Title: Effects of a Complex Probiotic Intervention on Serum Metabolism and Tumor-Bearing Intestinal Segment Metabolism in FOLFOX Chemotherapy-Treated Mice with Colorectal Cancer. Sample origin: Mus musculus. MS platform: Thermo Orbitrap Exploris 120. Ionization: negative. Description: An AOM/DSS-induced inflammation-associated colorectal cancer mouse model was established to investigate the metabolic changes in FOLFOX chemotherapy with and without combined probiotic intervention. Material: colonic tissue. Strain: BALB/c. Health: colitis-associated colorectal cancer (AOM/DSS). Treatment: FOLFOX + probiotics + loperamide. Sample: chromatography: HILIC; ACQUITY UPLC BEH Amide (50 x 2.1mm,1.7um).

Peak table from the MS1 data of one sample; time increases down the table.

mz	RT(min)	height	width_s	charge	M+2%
469.073	2.92	1.5e5	3	-	-
325.052	2.92	1.4e5	3	-	-
226.082	2.92	1.4e5	3	-	-
244.077	2.92	1.3e5	3	-	-
278.043	2.93	7.0e5	3	1	-
281.017	2.93	3.8e5	3	-	-
433.156	2.93	2.9e5	3	-	-
496.151	2.93	2.3e5	3	-	-
420.057	2.93	1.9e5	3	-	-
404.080	2.93	1.6e5	3	-	-
284.051	2.93	1.5e5	4	-	-
300.024	2.93	1.5e5	3	-	-
360.046	2.93	1.4e5	3	-	-
315.080	2.93	1.4e5	5	-	-
116.928	2.93	1.3e5	8	-	-
111.019	2.94	1.4e6	3	-	-
219.977	2.94	4.2e5	5	-	-
283.028	2.94	3.7e5	6	1	-
218.006	2.94	3.1e5	11	1	51
372.028	2.94	2.9e5	2	-	-
203.999	2.94	2.8e5	6	-	-
359.013	2.94	2.6e5	5	1	-
174.992	2.94	1.8e5	8	-	-
282.076	2.94	1.4e5	3	-	-
243.061	2.95	4.4e5	3	-	-
316.088	2.95	2.3e5	3	-	-
173.056	2.95	2.0e5	5	-	-
352.056	2.95	1.5e5	5	-	-
236.004	2.96	1.3e6	7	1	-
272.044	2.96	9.2e5	3	-	-
244.129	2.96	6.8e5	3	-	-
226.996	2.96	4.7e5	7	-	-
253.030	2.96	4.5e5	7	-	-
128.071	2.96	4.2e5	3	-	-
158.118	2.96	3.8e5	3	-	-
224.067	2.96	3.3e5	5	-	-
390.117	2.96	3.2e5	3	-	-
203.067	2.96	3.1e5	4	-	-
199.072	2.96	2.8e5	3	-	-
173.093	2.96	2.8e5	3	-	-
143.991	2.96	2.7e5	4	-	-
215.128	2.96	2.6e5	3	-	-
236.051	2.96	2.5e5	4	-	-
338.069	2.96	2.4e5	3	-	-
202.108	2.96	2.3e5	3	-	-
318.130	2.96	2.2e5	3	-	-
215.103	2.96	2.2e5	3	-	-
132.030	2.96	2.0e5	6	-	-
151.026	2.96	1.8e5	9	-	-
275.053	2.96	1.6e5	6	-	-
245.077	2.96	1.5e5	5	-	-
188.056	2.96	1.5e5	9	-	-
481.158	2.96	1.4e5	3	-	-
228.993	2.96	1.4e5	7	-	-
171.077	2.97	1.3e6	5	-	-
293.175	2.97	5.9e5	11	-	-
72.993	2.97	5.8e5	5	-	-
154.036	2.97	4.8e5	9	-	-
196.060	2.97	4.6e5	3	-	-
173.008	2.97	4.2e5	11	-	-
360.106	2.97	2.9e5	3	-	-
354.045	2.97	2.8e5	3	-	-
133.014	2.97	1.8e5	3	-	-
229.082	2.97	1.6e5	14	-	-
215.067	2.97	1.5e5	5	-	-
162.939	2.99	8.5e5	3	-	-
452.021	2.99	1.9e5	2	-	-
209.045	2.99	1.5e5	9	-	-
155.020	3.00	8.8e5	3	-	-
119.034	3.00	5.5e5	3	-	-
448.845	3.00	4.6e5	2	-	-
314.979	3.00	1.9e5	11	-	-
137.024	3.00	1.6e5	10	-	-
307.122	3.01	1.1e6	3	-	-
208.072	3.01	7.6e5	3	-	-
252.065	3.01	6.0e5	2	-	-
99.008	3.01	5.1e5	10	-	-
352.211	3.01	4.1e5	2	-	-
299.003	3.01	3.6e5	13	-	-
188.082	3.01	3.4e5	6	-	-
262.092	3.01	3.3e5	3	-	-
148.040	3.01	3.3e5	5	-	-
278.087	3.01	2.8e5	2	-	-
134.047	3.01	2.6e5	2	-	-
177.040	3.01	2.3e5	11	-	-
189.066	3.01	2.1e5	2	-	-
147.946	3.01	1.9e5	11	-	-
221.066	3.01	1.9e5	11	-	-
413.289	3.01	1.3e5	65	-	-
214.048	3.02	1.1e6	4	-	-
407.985	3.02	6.0e5	3	-	-
505.962	3.02	5.8e5	3	-	-
494.955	3.02	4.5e5	6	1	39
246.020	3.02	3.1e5	5	-	-
238.993	3.02	2.6e5	6	-	-
603.938	3.02	2.6e5	3	-	-
228.063	3.02	2.5e5	5	-	-
172.985	3.02	2.0e5	5	-	-
649.851	3.02	1.9e5	7	-	-
214.012	3.02	1.9e5	5	-	-
